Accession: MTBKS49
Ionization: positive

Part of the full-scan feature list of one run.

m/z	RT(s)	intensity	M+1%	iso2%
593.466	956	9.1e1	-	-
837.571	956	7.1e1	-	-
703.260	956	5.9e1	-	-
834.559	956	4.3e1	-	-
753.271	957	1.4e2	-	-
661.285	957	1.2e2	-	-
631.393	957	8.0e1	-	-
690.445	957	7.3e1	-	-
689.426	957	7.1e1	-	-
687.258	957	7.0e1	-	-
673.270	957	6.5e1	-	-
899.433	957	5.8e1	-	-
657.278	957	5.3e1	-	-
898.421	957	4.7e1	-	-
705.402	957	4.2e1	-	-
953.550	957	1.7e2	-	-
616.405	957	1.5e2	-	-
655.269	957	1.4e2	53	-
573.476	957	1.4e2	39	-
650.409	957	1.1e2	-	-
381.235	957	9.0e1	-	-
632.399	957	8.1e1	-	-
651.422	957	5.4e1	-	-
163.109	957	5.0e1	-	-
667.420	957	4.6e1	-	-
382.240	957	4.3e1	-	-
673.421	957	4.3e1	-	-
649.402	958	1.6e2	-	-
315.189	958	7.0e1	-	-
940.571	958	5.3e1	-	-
672.264	958	5.0e1	-	-
237.143	958	4.9e1	-	-
728.481	958	4.5e1	-	-
435.283	958	1.7e2	42	-
602.425	958	1.4e2	38	-
451.279	958	1.4e2	39	21
316.197	958	1.2e2	-	-
467.273	958	6.6e1	-	-
486.248	958	5.7e1	-	-
291.190	958	5.7e1	-	-
